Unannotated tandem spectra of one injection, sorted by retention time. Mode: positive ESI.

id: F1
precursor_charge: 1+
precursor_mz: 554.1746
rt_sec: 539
mz: [167.0774,335.2512,351.3991,361.2657,362.2854,371.0690,372.0842,411.3363,417.2950,418.2898,419.2897,427.3977,429.3389,430.2988,431.2451,467.3917,468.3039,469.3817,485.4324,486.3189,487.2912,495.3073,496.5769,497.3640,498.3019,499.2590,509.3017,510.4752,511.4784,513.3293,518.6249,519.3535,520.4482,536.4545,537.4149,538.3975]
intensity: [55,45,36,72,71,39,38,31,64,80,125,31,54,114,140,59,34,92,94,491,695,999,32,85,46,166,51,40,179,138,31,111,32,261,806,71]

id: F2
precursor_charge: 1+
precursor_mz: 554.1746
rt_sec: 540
mz: [96.9713,115.0747,166.8004,167.1062,177.1258,221.0804,222.0841,223.0971,273.1460,274.1507,276.1339,277.1475,285.1484,286.1506,291.1619,318.2984,322.9053,331.1893,332.1956,341.2065,342.2119,343.1900,344.1926,350.2048,360.1896,360.2178,361.1995,362.2035,397.2393,416.2601,430.2645,495.3168,498.2333,536.4352]
intensity: [41,170,36,243,70,85,45,31,57,47,38,45,138,181,37,137,38,77,68,63,80,252,241,55,100,78,763,999,35,36,68,65,100,40]

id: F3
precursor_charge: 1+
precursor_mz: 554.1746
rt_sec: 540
mz: [342.3331,359.2193,360.3237,361.2236,362.2243,371.0869,417.3023,418.3574,429.3260,430.2859,467.3557,468.3722,484.3877,485.3801,486.3539,495.3227,498.3297,518.4695,535.4198,536.5131,537.5487]
intensity: [40,48,55,96,90,34,98,145,123,186,34,32,81,535,999,38,62,36,141,270,39]

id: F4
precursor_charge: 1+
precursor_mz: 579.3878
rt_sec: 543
mz: [303.1272,357.2486,359.1768,369.1874,375.1633,387.2117,423.3792,425.3095,427.3004,437.2637,439.2661,443.2777,455.2128,477.3429,491.3196,493.3499,495.3049,507.3113,509.3543,511.2847,521.2952,523.3788,533.5324,535.3453,543.4517,560.7072,561.4116,562.5047]
intensity: [44,79,51,184,64,99,38,100,78,46,34,112,148,65,30,350,52,46,90,999,42,78,55,54,97,169,886,44]

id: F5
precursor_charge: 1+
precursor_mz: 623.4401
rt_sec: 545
mz: [479.3141,510.3703,555.3610,565.3212,587.4528,605.3547,606.3328]
intensity: [43,72,56,999,44,449,35]

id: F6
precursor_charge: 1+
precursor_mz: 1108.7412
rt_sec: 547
mz: [592.2196,625.4355,628.2714,630.5801,643.4678,661.4846,679.5709,687.4670,717.4908,799.2538,830.6771,925.6891,943.7694,962.8044,1039.9344,1040.7772,1050.6809,1072.8959,1076.8021,1080.7119,1090.7531,1091.5780]
intensity: [30,76,41,31,392,688,32,31,71,177,60,33,167,36,50,69,42,103,73,50,999,31]

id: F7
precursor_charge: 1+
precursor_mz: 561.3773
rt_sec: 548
mz: [144.9782,176.9825,251.0533,487.3417,493.3233,543.4424]
intensity: [156,999,92,32,79,133]

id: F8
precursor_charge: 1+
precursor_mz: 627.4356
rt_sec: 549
mz: [541.4101,543.3711,559.3190,567.3257,568.7203,569.4178,571.4061,581.3832,591.3961,595.3995,599.3586,609.3575,610.3617,627.4395]
intensity: [40,31,72,33,73,745,63,35,107,35,35,999,49,317]

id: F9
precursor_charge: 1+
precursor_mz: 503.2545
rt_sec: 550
mz: [133.0516,186.9976,205.0146,243.1293,369.1256,400.2549,426.4672,435.3556,444.3231,447.3701,467.4583,484.4455,485.4084,486.3754]
intensity: [999,86,44,38,117,33,51,47,117,56,39,55,392,59]

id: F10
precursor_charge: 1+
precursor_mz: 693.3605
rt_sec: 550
mz: [95.0851,109.1011,121.1007,123.1164,133.1008,136.0615,137.1313,150.0771,151.0612,184.0729,185.0767,221.0812,259.1321,263.0906,275.1275,279.1227,287.1245,289.1444,293.1358,315.1609,329.1744,343.1935,345.1779,347.1868,429.1510,436.3091,557.2368,567.2448,674.5663,675.3333]
intensity: [37,30,41,68,33,194,34,93,152,999,85,32,33,39,60,108,30,70,42,33,79,49,49,44,47,40,32,30,42,32]

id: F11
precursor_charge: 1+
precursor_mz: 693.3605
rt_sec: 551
mz: [183.9973,345.1718,499.2418,549.3351,553.3119,557.2699,567.3054,569.2989,580.3780,591.4257,605.3161,607.3837,609.4194,617.2828,619.4051,623.4587,624.5987,625.3303,633.4593,634.7004,635.5003,637.2845,647.5240,648.4630,649.4987,656.5682,657.4846,661.4793,674.6737,675.4752,676.3673]
intensity: [47,35,47,63,50,82,128,168,45,63,587,58,59,45,39,85,141,748,34,47,190,325,38,34,57,32,126,52,510,999,55]

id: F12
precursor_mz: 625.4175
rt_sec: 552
mz: [369.3368,467.2511,489.3221,499.2540,501.2607,512.3651,523.4455,537.4344,539.4857,541.3384,549.5112,555.3340,556.5695,557.4645,565.4128,566.5533,567.4960,569.2737,579.4681,580.4562,589.5352,597.4454,607.3871,608.4711]
intensity: [40,32,31,104,36,36,40,37,32,61,43,55,44,177,53,94,597,207,40,32,129,61,999,58]

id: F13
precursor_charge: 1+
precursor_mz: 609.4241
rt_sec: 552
mz: [353.2187,483.3022,541.3338,551.3268,573.4248,577.4805,590.7202,591.4218,609.4250]
intensity: [41,35,77,999,47,31,94,448,246]

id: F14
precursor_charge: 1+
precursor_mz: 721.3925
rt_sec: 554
mz: [513.2180,533.4020,563.2686,569.2335,581.2915,585.3427,597.3225,608.3834,619.3211,635.4091,637.3742,651.3730,653.2566,654.0675,663.4363,665.3088,685.4526,702.5103,703.4449]
intensity: [87,35,30,111,292,326,108,37,443,65,159,40,999,36,86,235,64,165,604]

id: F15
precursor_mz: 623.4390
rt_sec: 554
mz: [479.3333,497.4250,555.4084,565.3981,567.3389,579.4577,587.4005,605.4732]
intensity: [39,39,65,999,35,50,42,361]

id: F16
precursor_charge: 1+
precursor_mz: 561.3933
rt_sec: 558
mz: [144.9416,176.9873,251.0972,303.0922,317.2302,357.1716,359.2315,369.2619,371.2439,407.2502,423.2206,425.2579,427.2227,437.2283,475.2898,491.2397,492.7102,493.3151,493.9779,505.3159,542.4109,543.3897]
intensity: [46,313,37,228,39,35,51,121,53,42,55,361,84,157,42,84,81,999,45,49,60,341]

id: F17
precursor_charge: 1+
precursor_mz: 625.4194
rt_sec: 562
mz: [347.0516,489.2850,499.3457,501.2923,511.4995,512.3424,523.4493,526.3491,537.1508,555.2968,556.6860,557.3597,566.4560,567.3864,569.3083,579.4518,580.4755,589.4601,593.3231,597.4285,607.3677,608.3976]
intensity: [51,31,35,45,32,93,40,47,43,35,45,114,51,337,117,42,32,97,39,94,999,50]

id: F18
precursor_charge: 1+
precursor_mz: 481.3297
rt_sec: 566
mz: [273.0859,289.1118,345.1758,357.1587,397.2335,411.3217,413.2075,425.2705,462.5264,463.3399]
intensity: [105,70,127,215,31,60,999,43,32,220]

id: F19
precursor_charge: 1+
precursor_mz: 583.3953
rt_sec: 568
mz: [283.2180,291.1122,307.1460,361.2245,363.2186,373.2164,375.2602,377.1782,378.1902,379.1891,391.1900,413.2800,427.3254,429.3141,431.2571,441.2405,443.2554,447.2739,458.3539,459.3622,463.4229,481.3406,495.3570,497.3409,498.3542,499.3353,513.4185,514.4756,515.3444,527.3253,539.4308,547.4526,551.4648,564.4504,565.4208,566.4164]
intensity: [72,33,44,75,87,41,53,76,118,245,64,45,36,36,61,33,71,96,37,114,33,224,48,146,33,130,94,177,662,130,39,107,34,243,999,185]

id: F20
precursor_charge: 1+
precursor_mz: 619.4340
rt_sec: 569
mz: [291.0891,343.2503,345.1717,347.1947,415.2400,493.3799,495.3569,549.4246,551.3408,563.3514,583.5001,601.4177]
intensity: [43,68,39,210,195,999,851,116,677,273,37,301]

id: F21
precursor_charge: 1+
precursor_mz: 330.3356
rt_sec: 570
mz: [270.2385,273.3281,274.2108,284.2637,287.2198,288.2296,294.2261,295.1772,298.2383,302.2775,312.2174,313.1815]
intensity: [62,45,164,50,31,31,98,38,40,52,999,156]

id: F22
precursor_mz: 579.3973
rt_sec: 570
mz: [303.1461,357.2198,359.2252,371.2410,375.2188,387.2473,425.2572,427.2831,439.2914,443.3168,455.2870,477.3625,479.3592,493.3660,495.3626,507.3993,509.3984,510.5548,511.3551,521.4331,523.3413,533.4836,535.4332,543.4272,547.4175,560.4288,561.3909,562.4294,563.0986]
intensity: [62,38,60,40,65,41,56,64,73,81,86,137,31,160,81,32,49,111,699,42,98,35,92,92,36,184,999,31,39]

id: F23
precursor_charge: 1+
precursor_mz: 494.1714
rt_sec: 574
mz: [94.0789,131.0857,177.7817,195.1380,206.0566,238.9506,240.2315,258.2429,275.2370,289.1398,321.0504,425.0541,456.1410,466.3874,476.4052]
intensity: [62,58,57,192,65,60,999,176,66,70,64,61,59,110,87]

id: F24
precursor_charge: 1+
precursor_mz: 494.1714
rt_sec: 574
mz: [240.2323,408.3140,425.3635,426.2955,431.4436,432.4390,438.3366,448.3954,450.4344,457.7435,458.5139,459.4197,462.3187,466.4544,475.3869,476.4204,477.3731]
intensity: [241,35,44,124,35,42,68,37,38,41,68,107,56,158,70,999,234]

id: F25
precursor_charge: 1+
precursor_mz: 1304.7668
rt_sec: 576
mz: [780.4707,927.5624,1045.6776,1074.6500,1173.6292,1176.8480,1268.7660,1272.0540,1272.9155,1286.6523,1287.4315]
intensity: [78,160,462,213,999,38,34,30,75,177,77]

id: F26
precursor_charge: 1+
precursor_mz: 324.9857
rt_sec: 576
mz: [137.1085,154.1114,161.1248,163.1326,175.1563,183.0534,187.2357,189.1241,205.1897,209.1045,215.0811,227.1986,229.2136,235.1892,238.2377,239.2407,241.0271,249.1935,251.2480,253.1885,254.0741,255.1598,265.3080,267.1422,269.2185,271.1743,275.2258,279.2359,280.1194,281.2883,283.1756,289.2100,293.2835,294.9238,297.2713,307.3026]
intensity: [61,42,36,66,36,54,68,46,81,50,48,89,95,46,58,38,157,166,133,58,137,71,65,61,216,44,83,39,92,45,169,206,113,43,151,999]

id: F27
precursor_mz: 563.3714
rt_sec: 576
mz: [121.1012,133.1008,135.1166,151.1115,152.1145,184.0423,223.2052,224.2083,235.0960,287.1280,289.1426,291.1585,305.1375,307.1532,337.1787,343.1899,355.1896,357.2056,359.1848,361.3093,362.3117,371.1841,393.2407,409.2367,411.2498,421.2367,423.2533,427.2468,439.2467,461.3056,477.3002,479.3157,495.3093,527.3519,545.3608,563.3643]
intensity: [49,111,70,241,39,188,253,75,52,51,125,165,48,190,82,64,210,69,48,84,41,171,101,104,47,180,59,162,367,39,76,63,358,45,176,999]

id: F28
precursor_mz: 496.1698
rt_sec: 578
mz: [161.0877,184.0673,240.2598,264.2440,291.1503,292.2237,321.2041,326.3521,338.2478,366.2458,383.4277,394.2339,408.4059,410.3496,411.3200,412.2949,425.3095,426.8338,428.2777,434.3430,438.4886,439.3827,440.3701,447.3159,450.1891,452.4069,460.4551,461.4709,464.3770,468.1860,476.7235,477.7704,478.4651,479.4230]
intensity: [31,79,40,32,68,42,30,41,34,62,58,97,43,40,36,63,33,75,261,37,38,69,105,41,77,97,118,59,80,63,31,174,999,392]

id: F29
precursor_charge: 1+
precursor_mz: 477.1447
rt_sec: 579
mz: [273.1833,337.2549,375.2924,377.2550,393.3278,409.2905,413.3869,417.3716,421.1933,431.3766,435.3296,441.2850,442.2729,449.3273,456.0062,458.6502,459.3754,460.3236]
intensity: [31,65,35,31,82,59,33,37,174,40,33,177,159,52,32,160,999,72]

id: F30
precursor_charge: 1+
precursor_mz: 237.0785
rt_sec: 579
mz: [108.9530,123.1186,127.0271,135.1416,139.0715,145.1839,161.0327,165.1765,177.1445,191.0611,193.0949,195.0014,201.1098,205.0826,219.1559]
intensity: [88,137,47,52,123,70,36,68,96,33,112,218,72,72,999]

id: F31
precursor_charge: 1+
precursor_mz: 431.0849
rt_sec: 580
mz: [340.9833,341.9820,342.9503,360.9615,413.2862]
intensity: [154,146,999,89,78]

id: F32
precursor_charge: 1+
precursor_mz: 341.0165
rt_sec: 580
mz: [219.0305,267.3027,271.2869,280.3009,285.1050,291.3176,298.3344,299.2708,305.3301,308.2111,313.2531,322.2992,323.2401,324.9737,325.9815,326.9487]
intensity: [36,137,33,52,114,37,61,54,31,30,64,256,319,999,67,38]

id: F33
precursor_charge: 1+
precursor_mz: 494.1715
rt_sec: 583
mz: [234.2925,235.9804,240.2973,256.1723,276.1272,285.2501,289.0948,290.0013,300.1309,312.3811,346.1780,369.1257,371.1508,381.3093,392.1972,405.9539,426.3329,438.3698,448.2334,459.3568,461.4852,466.3951,475.3627,476.4822,477.3862,482.3890,484.8810]
intensity: [48,45,200,53,31,44,59,51,50,52,49,44,33,56,57,64,141,133,42,95,45,53,96,999,550,48,51]

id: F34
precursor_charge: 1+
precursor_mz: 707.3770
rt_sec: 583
mz: [499.1912,555.2578,567.2676,571.2371,581.4420,583.2343,605.3641,619.3251,621.2856,623.3298,637.3745,638.5231,639.3322,649.4705,651.2935,671.4946,688.7205,689.5096]
intensity: [64,42,102,82,90,172,463,508,60,91,39,116,999,61,324,52,204,495]

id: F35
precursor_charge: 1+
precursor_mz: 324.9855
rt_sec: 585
mz: [109.1086,136.9941,151.0981,161.0947,165.0589,181.0902,187.0427,196.0311,199.0036,205.1908,213.1575,219.1634,223.2213,227.2299,237.0257,239.1470,251.2265,255.2571,256.2521,265.2744,267.2700,269.2062,275.2479,279.1876,281.2029,283.0860,289.3185,293.3285,297.1762,307.2092,308.2318,313.1976]
intensity: [128,39,33,31,55,47,47,32,43,56,54,39,37,36,31,61,65,78,68,84,50,140,53,102,49,118,142,37,169,999,33,36]

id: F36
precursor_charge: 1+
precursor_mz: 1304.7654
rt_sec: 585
mz: [780.3944,785.4622,927.5032,1045.5659,1057.7926,1074.5946,1086.9357,1108.7648,1158.3817,1168.2001,1172.8413,1173.6615,1174.5543,1175.7161,1176.7537,1177.9187,1191.0535,1214.7358,1235.7212,1236.7275,1259.8850,1260.9044,1261.6589,1268.9325,1272.6714,1273.3931,1274.9474,1276.6962,1286.0232,1286.8705,1287.6639,1296.2245]
intensity: [111,42,139,625,42,285,34,45,77,32,230,999,79,180,605,381,51,44,56,47,296,195,39,136,205,56,37,57,154,567,59,37]

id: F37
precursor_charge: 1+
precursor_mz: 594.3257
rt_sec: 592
mz: [151.0439,187.9159,215.9466,223.1560,343.3076,361.2979,379.3066,532.4108,550.3619,576.3408,577.2069]
intensity: [37,33,281,233,31,151,129,69,47,999,65]

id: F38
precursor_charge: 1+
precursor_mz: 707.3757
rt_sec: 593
mz: [499.3319,513.2986,565.4854,566.6428,567.3259,571.3000,581.2433,583.3146,605.3047,619.3293,621.3626,623.3632,637.4175,638.6331,639.3641,649.4910,651.3058,671.5052,688.6966,689.4958,690.5389]
intensity: [56,34,34,72,110,84,104,195,549,558,47,68,54,144,999,52,314,58,263,579,35]

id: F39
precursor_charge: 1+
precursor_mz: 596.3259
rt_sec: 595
mz: [215.9341,216.9918,217.9462,223.1112,224.2041,361.2526,362.3266,379.3383,380.3792,381.3386,386.1679,528.3629,534.4203,552.4344,577.3390,578.3727,579.2772]
intensity: [72,58,173,144,48,121,52,76,32,43,34,31,57,44,225,999,85]

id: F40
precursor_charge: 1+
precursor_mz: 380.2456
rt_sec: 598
mz: [98.9748,320.2252,338.2358,380.2462]
intensity: [79,633,140,999]

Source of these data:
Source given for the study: soil microbial community
Mass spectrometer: LTQ Orbitrap Velos Pro
Preparation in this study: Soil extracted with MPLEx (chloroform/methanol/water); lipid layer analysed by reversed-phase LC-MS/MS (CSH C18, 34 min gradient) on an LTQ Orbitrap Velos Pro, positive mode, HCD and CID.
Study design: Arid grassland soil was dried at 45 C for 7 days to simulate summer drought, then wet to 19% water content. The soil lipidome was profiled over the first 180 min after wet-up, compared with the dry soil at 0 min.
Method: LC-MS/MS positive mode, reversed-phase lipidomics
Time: 0 min after wet-up
Treatment: dry soil, no rewetting
Material: arid grassland soil
Data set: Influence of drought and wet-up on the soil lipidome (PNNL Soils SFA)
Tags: soil lipidomics, drought, wet-up
